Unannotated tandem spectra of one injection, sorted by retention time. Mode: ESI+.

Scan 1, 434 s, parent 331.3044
104.9787 55
105.0323 281
106.0366 72
110.9756 44
123.1182 53
149.0601 999
150.0626 130
163.1472 46
179.0724 42
203.1231 57
206.2007 46
208.1610 46
209.0655 53
209.0885 42
239.2401 130
240.2409 83
261.1842 42
273.1721 55
300.1965 44
311.1842 50
313.2727 156
314.2747 64

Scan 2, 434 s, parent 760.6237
131.0721 71
133.0862 418
175.0977 76
177.1116 281
178.1139 115
221.1381 178
241.2535 63
265.1688 115
285.2767 124
309.1901 97
329.3072 143
353.2161 71
397.2439 88
450.3048 65
547.3326 164
655.4998 71
699.5289 94
743.5503 999
744.5598 464
745.5613 222
746.5822 67
758.4766 61

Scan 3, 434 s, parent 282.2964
100.0763 349
109.1002 228
111.0810 234
114.0928 284
123.1165 241
125.0952 293
125.1307 287
128.1065 267
135.1175 284
142.1208 234
149.1315 231
151.1486 349
156.1378 234
163.1454 303
170.1548 261
177.1666 316
198.1826 244
243.2318 528
247.2421 999
248.2473 267
265.2539 847
266.2548 237

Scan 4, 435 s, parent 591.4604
135.1146 22
142.0914 23
145.1016 42
157.1015 30
183.1232 31
197.1359 28
213.1638 24
215.1491 20
271.2073 31
411.3615 999
412.3644 310
413.3708 80
429.3735 156
430.3742 50
489.2780 24

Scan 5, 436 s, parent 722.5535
111.0805 390
117.0953 359
136.0928 343
139.0520 375
198.2338 375
231.1277 328
243.2151 328
311.1983 406
327.7895 328
336.1756 328
366.1423 328
383.3804 328
396.3227 375
447.6541 328
477.0111 422
512.4273 437
701.5351 343
718.5515 999
719.5190 593
719.5652 984
720.4680 593
720.6092 422

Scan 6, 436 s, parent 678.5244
107.0483 41
142.0052 39
173.1310 41
283.2624 51
286.2828 42
287.2872 75
337.1048 808
338.1063 178
345.2326 42
365.1366 999
366.1375 289
367.1446 78
481.2600 59
627.4544 39
657.5015 56
674.5288 155
674.9405 41
675.4581 47
675.5381 108
676.5294 109

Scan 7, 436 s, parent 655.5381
117.0871 210
131.0698 216
133.0862 999
177.1119 746
197.2309 524
221.1365 339
222.1416 197
241.2523 222
265.1631 296
269.2444 419
285.2791 777
286.2851 265
309.1903 296
311.2592 191
327.1982 203
329.3062 487
330.3058 203
337.1044 296
338.1069 432
371.2221 339
459.2754 425
611.4739 351

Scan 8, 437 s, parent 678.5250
119.0860 39
125.0561 39
149.0611 86
189.1284 34
192.0267 36
209.0512 42
271.1582 41
307.7182 34
322.1624 48
335.1738 34
336.9050 41
337.1031 560
337.7010 36
365.1371 999
366.1389 328
367.1451 45
438.2433 36
657.5213 58
674.5250 100
675.5356 47
676.4473 48
676.9432 34

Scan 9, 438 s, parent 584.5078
133.0852 165
141.1630 31
177.1118 108
178.1140 35
221.1386 88
223.1545 34
241.2551 38
265.1677 30
283.1727 50
285.2779 143
286.2780 27
287.2828 29
329.3049 106
371.2286 148
372.2289 43
479.3889 54
524.4243 29
549.4377 26
567.4461 999
568.4489 332
569.4492 100
581.3716 31

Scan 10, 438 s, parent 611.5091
109.0979 227
117.0910 487
131.0706 333
133.0857 983
134.0893 357
177.1131 690
221.1382 780
241.2513 366
251.1452 236
265.1633 309
267.1736 227
269.2474 577
283.1715 325
285.2789 812
286.2811 268
309.1943 625
329.3042 999
365.1273 292
371.2355 341
415.2566 504
523.4147 422
567.4453 227

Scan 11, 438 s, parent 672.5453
135.1274 328
139.0802 328
161.1220 328
177.1117 314
217.1485 314
232.0718 314
235.2020 328
238.8598 428
241.1609 328
260.1187 314
275.1771 314
326.2041 442
329.3013 342
337.1106 514
365.1273 414
367.2312 385
453.3444 399
468.3373 357
655.4948 999
656.4625 442
669.9293 342
670.4543 328

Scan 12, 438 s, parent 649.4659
95.0849 97
112.0885 90
131.0903 97
142.1071 75
221.1513 75
261.1008 75
269.1746 75
277.0999 83
278.1700 79
284.2680 75
311.2229 97
337.1043 999
343.2260 79
412.2971 83
451.3172 90
489.8940 86
513.4136 90
571.5076 83
605.4033 115
617.3113 93
647.4260 187
647.4752 86

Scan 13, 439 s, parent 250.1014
104.0485 58
105.0342 40
151.0548 54
157.0261 27
169.0635 62
175.0574 25
176.0624 185
177.0683 67
178.0769 80
179.0590 37
179.0815 24
181.0682 23
182.0911 30
201.0602 40
202.0650 45
203.0717 231
204.0809 178
205.0847 26
207.0800 44
222.0936 54
232.0757 999
233.0788 187

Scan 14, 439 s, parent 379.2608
105.0325 47
176.0633 55
177.0701 77
178.0736 29
202.0670 22
203.0724 112
204.0813 313
205.0825 51
232.0757 279
233.0793 37
250.0865 999
251.0890 162

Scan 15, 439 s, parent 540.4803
133.0853 119
177.1118 67
221.1374 77
241.2597 22
265.1666 21
283.1753 35
285.2788 92
286.2809 28
309.1905 31
327.2020 204
328.2072 25
329.3052 90
330.3075 24
435.3644 25
479.3981 24
523.4216 999
524.4241 226
525.4249 63

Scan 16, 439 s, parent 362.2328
104.0486 29
105.0337 300
106.0368 31
157.0280 26
163.0759 814
164.0781 123
169.0663 21
176.0607 111
177.0691 122
178.0755 89
201.0588 30
203.0738 257
204.0800 381
205.0831 72
206.0957 51
232.0759 832
233.0779 160
234.0824 28
250.0867 999
251.0906 126
337.2094 21

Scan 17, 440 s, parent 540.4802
133.0861 147
177.1126 145
197.2253 26
221.1401 73
239.1510 21
241.2522 29
285.2791 87
286.2808 23
309.1919 25
327.2015 206
328.2039 36
329.3055 97
435.3684 29
523.4211 999
524.4252 361
525.4286 66

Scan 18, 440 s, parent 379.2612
105.0327 48
176.0630 24
177.0684 53
178.0725 20
203.0730 128
204.0799 281
205.0819 40
232.0756 370
233.0802 75
250.0870 999
251.0896 345
252.0853 22

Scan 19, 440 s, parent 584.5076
111.0784 90
113.1302 84
157.1094 84
177.1104 134
177.1594 84
221.1365 151
225.1668 90
241.2499 134
283.2617 101
285.2786 211
329.3022 117
371.2278 198
372.2309 198
415.3427 87
428.3319 94
479.3922 117
567.3753 104
567.4495 999
568.4489 586
569.4586 107
581.3669 87
582.3576 131

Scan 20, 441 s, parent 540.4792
117.0919 29
133.0867 154
135.1250 27
141.1630 31
177.1126 194
178.1145 29
197.2260 45
221.1375 93
239.1503 43
265.1606 34
285.2787 114
286.2871 32
309.2002 25
327.2013 194
328.2061 28
329.3068 140
330.3083 35
435.3723 30
507.3710 29
523.4200 999
524.4246 338
525.4255 56

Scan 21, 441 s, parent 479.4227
127.1483 161
133.0861 999
135.0973 109
147.1118 94
155.1790 153
175.0986 135
177.1121 471
197.2238 225
221.1374 127
239.1445 176
241.2534 142
269.2486 202
281.1523 105
283.1754 643
284.1773 210
285.2831 161
286.2861 101
288.2068 101
303.2148 109
329.3043 277
435.3699 131
461.3543 112

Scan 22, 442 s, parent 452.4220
133.0861 178
177.1132 94
195.1229 23
239.1492 245
240.1521 31
285.2782 60
329.3057 34
391.3407 22
435.3684 999
436.3712 252
437.3755 44

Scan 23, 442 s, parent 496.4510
133.0853 147
141.1622 21
177.1120 151
178.1152 28
197.2232 27
221.1378 32
241.2522 31
265.1617 46
283.1746 237
284.1789 66
285.2788 110
329.3051 54
330.3089 28
435.3645 31
479.3943 999
480.3983 255
481.3998 60

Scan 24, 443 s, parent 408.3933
133.0864 130
151.0962 35
177.1117 88
195.1229 324
196.1280 43
197.2262 24
285.2794 67
391.3427 999
392.3454 175
393.3512 38

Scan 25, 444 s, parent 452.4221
117.0897 23
133.0860 211
151.0988 53
177.1118 63
178.1185 28
197.2262 33
221.1404 42
239.1480 286
240.1540 44
241.2446 41
241.2638 38
285.2795 59
286.2891 29
329.3060 49
347.3168 32
369.3014 34
370.3075 39
391.3416 48
408.2858 22
435.3675 999
436.3710 249
437.3745 89

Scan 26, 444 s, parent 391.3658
89.0647 56
125.1384 58
127.1489 53
133.0858 472
134.0912 120
135.1111 56
139.1482 49
177.1123 245
178.1212 47
195.1231 999
196.0174 56
196.1270 207
197.2257 49
233.0814 49
235.2079 51
241.2547 47
285.2809 89
311.1807 45
325.1992 56
347.3097 47
389.2772 56
389.4011 47

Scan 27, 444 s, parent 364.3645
89.0591 32
99.1245 28
107.0699 54
111.1175 30
113.1306 23
125.1320 32
127.1478 39
128.1515 42
133.0857 353
134.0906 34
141.1630 41
151.0967 999
152.0997 112
163.0721 24
197.2254 107
243.0986 39
245.0946 23
285.2807 59
303.2875 51
347.3162 709
348.3165 158
349.3209 37

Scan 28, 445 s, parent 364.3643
107.0695 59
111.1193 64
121.1014 26
125.1362 37
126.8591 27
133.0863 393
141.1635 29
145.1379 27
150.8726 34
151.0972 970
152.1006 61
165.0720 29
243.1013 40
283.1628 32
285.2788 163
292.6897 29
309.2653 29
311.2685 32
323.2375 36
347.3163 999
348.3179 188
349.3178 46

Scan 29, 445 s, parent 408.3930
105.0725 60
107.0854 66
117.0919 66
133.0842 152
152.0986 76
155.1765 66
169.0947 66
171.1407 66
177.1110 152
177.1779 68
195.1218 634
196.1266 158
197.2236 74
271.2237 66
285.2802 171
313.2957 63
347.3119 71
367.1890 71
391.2974 66
391.3409 999
392.3461 284
405.3506 71

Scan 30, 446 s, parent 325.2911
107.0853 655
111.1181 655
127.1078 758
132.9452 758
143.0900 826
149.1436 689
153.0932 792
185.1412 930
203.1799 655
241.0711 655
267.2729 689
269.0995 792
285.2845 999
286.2761 723
289.2812 792
307.3086 620
309.1814 792
311.2895 551
323.1517 758

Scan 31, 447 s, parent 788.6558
115.1103 725
127.0898 371
173.1543 999
175.1354 419
231.1938 886
244.0562 387
255.1245 338
288.9026 387
303.2010 338
313.2430 435
326.2723 387
347.2044 371
347.2896 516
354.2304 355
447.2990 467
449.2793 435
589.3497 419
600.4059 387
663.9373 387
740.2930 371
772.5920 532
782.0932 403

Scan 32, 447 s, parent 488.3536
109.1007 63
118.9667 72
123.1189 83
133.0862 69
136.9221 77
151.0924 80
183.1394 66
195.1222 110
196.1232 69
207.0209 72
245.1476 66
251.0790 69
289.1663 91
391.3418 999
392.3488 399
408.3609 154
409.1582 91
450.3251 69
453.3627 154
454.3549 113
467.1491 66
472.2984 77

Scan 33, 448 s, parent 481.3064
91.0535 595
93.0737 442
111.1172 423
131.0836 423
141.1109 826
153.0885 576
170.9953 423
196.1207 423
199.1112 423
221.1367 500
229.1073 480
239.0998 480
244.1713 423
271.2251 692
274.1888 442
283.2608 519
335.2143 538
338.1218 519
373.0533 442
377.3126 423
461.3608 711
466.3885 999

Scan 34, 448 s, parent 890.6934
121.0643 74
142.1144 68
196.1234 60
208.1383 63
283.2631 999
283.7757 63
284.2658 219
337.0953 60
382.2177 65
397.2024 57
433.2925 63
443.2611 80
460.2695 68
477.3244 63
494.3049 80
545.3400 131
623.9390 68
643.3872 65
863.5087 71
873.5984 125
873.6479 65
874.6321 71

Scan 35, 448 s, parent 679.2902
109.1029 55
171.1019 30
185.1387 31
189.8895 30
215.1902 36
243.1077 31
260.0708 31
297.1731 33
301.6903 38
310.1824 30
337.1038 414
338.1067 108
364.8390 31
365.0365 36
365.1376 999
366.1420 201
366.3406 30
367.1422 47
398.2293 38
476.3302 33
673.4287 33
676.6133 31

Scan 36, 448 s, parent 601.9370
124.0821 108
197.1159 124
206.0383 112
222.0275 96
261.1142 156
305.1605 92
309.2813 405
310.2852 120
319.1913 148
334.1592 92
349.1896 152
360.2395 108
365.1375 305
366.1369 124
411.3655 128
590.9065 108
593.3842 132
594.4001 128
598.4765 112
599.4228 999
599.9282 213
600.4249 541

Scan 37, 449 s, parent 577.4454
102.0699 138
109.1048 132
135.0951 132
187.0291 149
227.1463 138
261.1148 132
265.2553 143
280.1135 138
301.1588 204
309.2773 999
310.2820 375
337.1023 293
408.2221 155
461.1315 138
540.3906 188
568.8986 447
569.3909 282
569.9029 215
570.4126 215
571.3228 132
571.8777 166
575.4089 188

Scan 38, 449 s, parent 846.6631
102.0659 70
131.0677 74
157.0971 77
199.0299 74
254.1476 80
261.1878 74
283.2615 999
284.2631 250
284.7679 87
415.3462 104
454.3384 80
467.0851 84
502.3515 74
529.3483 80
534.1945 84
563.3197 77
571.2563 84
828.5295 87
829.5904 104
830.6160 100
843.5660 107
844.5306 80

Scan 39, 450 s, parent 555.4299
121.1065 57
136.0836 59
146.0976 70
251.0759 55
261.1458 62
309.2779 999
310.2817 269
311.2769 86
351.2096 57
354.3203 68
479.2676 81
505.3456 57
535.3066 92
538.4531 59
546.8810 431
547.3855 260
547.8952 77
549.3591 174
549.8713 165
553.2741 145
553.3691 92
553.7245 57

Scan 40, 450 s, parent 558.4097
133.0838 111
141.1182 77
151.0753 74
167.1407 71
193.1609 71
218.0900 80
232.1263 71
283.1493 71
309.2776 999
310.2795 279
383.3727 71
450.3293 91
525.3073 77
539.3854 77
546.8859 256
548.3881 102
549.3568 176
549.8584 102
550.3633 102
555.3939 401
555.8997 572
556.3949 256

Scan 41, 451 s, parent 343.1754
105.0336 519
106.0346 99
119.0871 43
155.1122 53
163.0760 999
164.0789 147
199.1503 46
215.1608 51
221.1158 55
224.1060 53
225.1429 53
242.2921 48
326.2687 46
341.2668 109
341.3280 48

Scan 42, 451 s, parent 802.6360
146.0687 76
183.1152 69
198.2395 72
281.2457 72
283.2627 999
284.2676 368
310.1856 69
337.1007 76
354.2229 82
365.1387 135
367.2198 89
379.1567 76
425.3374 72
429.1758 82
431.2831 72
505.3277 82
628.3862 79
757.5133 72
780.9299 95
785.5635 151
786.5923 76
799.5331 102

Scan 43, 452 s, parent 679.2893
121.0992 28
147.1176 45
187.1595 28
193.0472 33
239.0465 35
295.2293 28
337.0224 109
337.1053 377
338.0228 35
338.1067 110
365.1362 999
366.1375 165
367.1420 47
433.2094 34
457.3519 50
458.3593 31
460.3501 32
531.3991 33
537.3015 41
637.3086 122
638.3112 85
677.4899 33

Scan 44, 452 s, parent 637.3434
96.0918 167
100.0810 174
111.0804 167
147.1165 282
163.0213 167
172.9950 167
189.0874 174
227.0488 282
264.8375 167
277.2158 174
279.1623 188
283.2617 246
300.2000 188
325.1949 275
337.0226 427
337.1073 282
338.0281 289
393.0837 174
563.7298 188
581.2426 999
582.2430 485
618.5882 268

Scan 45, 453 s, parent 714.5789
103.0686 52
109.1049 48
127.1100 65
133.0864 81
170.1123 50
177.0929 87
221.1390 67
243.1489 74
283.2628 999
284.2669 333
313.3032 48
337.1010 85
342.2064 54
361.2361 54
365.1384 96
415.3374 65
676.3256 57
697.5081 292
698.5131 135
711.5135 78
712.0096 85
712.5073 54

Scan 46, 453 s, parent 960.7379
95.0849 36
121.0708 39
134.0272 35
149.1333 50
155.1047 41
179.1470 39
221.1927 39
241.0959 36
251.1263 36
265.1677 38
309.2788 999
309.3737 39
310.2810 162
311.2894 44
335.2953 63
401.1903 39
417.1477 38
428.3730 36
478.0105 36
559.2778 53
697.3356 41
943.6569 109

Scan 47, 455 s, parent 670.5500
105.0357 51
105.0724 39
131.0729 53
133.0870 59
160.0612 44
163.0725 74
187.0984 42
241.2471 42
265.1652 71
283.2615 999
284.2647 295
285.2661 53
327.2882 57
343.2664 41
365.1362 97
415.3449 48
441.2619 57
503.3896 39
653.4832 263
654.4869 234
655.4946 110
661.4343 41

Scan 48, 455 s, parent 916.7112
173.9927 29
216.9521 42
229.9278 44
246.9157 39
247.9376 41
309.2802 999
310.2837 224
311.2808 30
321.9339 55
433.9436 50
451.9514 38
454.9381 37
563.9559 30
565.9665 83
639.3569 34
657.9677 67
677.9818 51
678.9753 32
725.3948 31
789.9885 140
899.6400 85
900.6227 63

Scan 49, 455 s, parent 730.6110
109.0986 392
117.0922 428
121.0620 446
155.0675 357
173.1336 375
177.1090 357
197.1212 410
243.8139 357
245.1662 410
337.1068 999
391.2175 410
414.2249 410
531.3806 428
532.4772 553
576.2751 482
649.3814 392
680.4111 410
709.4246 375
711.4171 482
713.5471 803
724.1156 392
727.4410 500

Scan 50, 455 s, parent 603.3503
117.0885 250
140.9859 239
195.0666 239
215.1170 250
221.0862 250
239.0921 250
243.1097 250
261.1154 282
276.1673 304
287.1497 369
299.7317 293
309.1289 239
321.2388 293
365.1357 597
366.1381 358
395.3733 239
413.3740 261
437.7232 261
483.3694 999
483.7829 250
528.3920 271
601.2001 358

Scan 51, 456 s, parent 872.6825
123.1189 79
126.1011 47
128.1545 51
155.1096 45
164.1188 47
171.0419 55
227.1833 45
303.2079 55
309.1989 59
309.2789 999
310.2809 334
311.2900 65
341.2031 51
441.2328 47
476.2733 47
493.2750 51
545.3909 47
595.3314 103
746.3586 47
855.6062 219
856.5962 113
870.5694 49

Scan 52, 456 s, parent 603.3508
120.0883 416
125.0984 366
142.9360 633
175.0907 416
195.0666 366
199.9732 383
217.0869 383
217.1426 416
255.1150 383
261.1088 566
261.1554 366
273.1952 400
363.1809 466
365.1361 999
366.1380 932
436.2977 366
461.1310 383
465.1530 400
483.3556 583
483.4046 450
510.7680 383
536.3835 366

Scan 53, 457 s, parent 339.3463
105.0317 59
109.0995 53
121.1043 43
125.0952 71
127.1459 49
135.1169 60
149.1368 65
153.1293 56
163.0755 90
164.1519 59
174.9987 40
177.1611 49
181.1571 90
191.1819 42
195.1740 71
205.1919 46
214.1908 45
223.8620 46
303.3025 67
321.3139 111
322.3243 57
337.1054 999

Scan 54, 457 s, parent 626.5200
111.1203 55
177.1144 63
221.1405 63
265.1629 56
283.2646 309
284.1473 48
284.2692 78
331.2218 46
370.3392 43
397.2179 46
473.3577 53
502.8279 48
505.3411 49
541.4560 51
545.4048 999
546.4069 303
547.4074 80
595.4665 44
609.4652 63
610.4630 49
611.4675 43
624.3490 48

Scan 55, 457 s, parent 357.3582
105.0332 198
111.1171 56
121.1030 59
125.1310 67
129.0912 59
143.1059 100
149.1334 76
163.0751 999
167.1435 114
177.1625 137
181.1599 156
191.1826 79
195.1761 55
205.2006 83
209.1900 82
213.1810 56
223.2058 58
251.2372 110
303.3050 80
304.3046 70
321.3145 314
355.2770 77

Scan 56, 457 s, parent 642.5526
99.9219 183
107.0874 183
123.1095 191
133.0862 572
137.0594 206
177.1117 343
207.0582 198
237.0779 183
274.1759 183
299.2963 305
300.3092 297
311.3058 274
337.1095 374
415.2583 450
416.2526 305
459.2843 290
527.3898 427
561.3740 213
577.0010 191
625.4901 999
626.4916 534
636.9493 412

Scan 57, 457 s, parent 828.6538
97.1001 44
116.0786 27
119.0882 27
151.1497 28
153.0932 28
209.1116 27
221.1388 28
231.1995 54
309.2783 999
310.2817 192
311.2849 55
347.2780 31
353.2158 28
390.1919 27
403.2957 28
441.3519 43
486.3495 27
551.2985 27
811.5773 191
812.5737 162
826.5555 44
826.6183 28

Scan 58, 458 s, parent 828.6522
95.0841 32
121.1029 31
133.0877 36
143.0020 38
173.1524 58
175.1326 35
177.1121 41
221.1389 31
231.1971 53
279.2253 30
309.2799 999
310.2819 323
311.2809 33
353.2993 43
405.3304 31
441.3643 40
452.3354 32
551.2969 29
811.5756 171
812.5797 137
813.5778 35
826.5583 32

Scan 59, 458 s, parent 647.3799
142.9377 146
225.2592 132
237.0710 109
239.0865 433
250.1095 118
265.1011 232
283.1156 146
310.1589 143
337.1057 419
439.3478 112
527.3920 999
528.3972 339
543.3912 189
567.3954 129
568.3875 141
607.4218 146
625.4447 106
626.4873 126
636.9485 181
637.4401 149
639.9421 126
645.4677 244

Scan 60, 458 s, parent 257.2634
99.0790 266
103.0762 999
104.0782 404
108.0917 341
109.1049 329
111.1173 442
117.0893 784
121.0988 341
123.1138 291
125.0953 619
125.1295 594
130.0951 291
132.1104 303
149.1328 303
150.1359 291
157.1292 329
167.1465 316
173.1532 417
187.1730 278
195.1360 354
201.1810 417
215.1985 367

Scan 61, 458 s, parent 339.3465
105.0335 41
121.0948 24
135.1165 29
149.1324 27
152.1475 21
153.1262 39
163.0731 69
177.1610 22
239.2358 46
257.2468 71
259.2663 21
331.2144 42
337.1053 999

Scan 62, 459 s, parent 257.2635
101.0595 402
103.0755 860
105.0459 194
107.0851 187
109.1005 444
117.0898 999
118.0944 305
121.1007 180
125.0939 500
131.1064 555
139.1126 236
145.1230 659
149.1324 693
153.1269 396
153.1694 187
159.1357 458
163.1466 722
173.1546 472
181.1579 180
187.1696 194
215.1999 250
216.2031 208

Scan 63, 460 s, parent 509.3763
119.0882 422
127.0763 577
135.0848 352
195.0665 366
203.1836 464
207.1010 577
239.1394 380
239.2363 506
257.0110 366
257.2471 352
283.1789 999
347.2191 394
351.3212 352
381.2072 422
445.2090 352
446.2627 338
452.3608 479
471.3442 521
485.8074 408
493.4097 999
506.3759 366
507.3667 633

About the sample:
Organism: Homo sapiens
Mass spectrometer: maXis
Preparation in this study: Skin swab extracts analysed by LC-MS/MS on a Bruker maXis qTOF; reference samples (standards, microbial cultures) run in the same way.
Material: skin swab
Dataset: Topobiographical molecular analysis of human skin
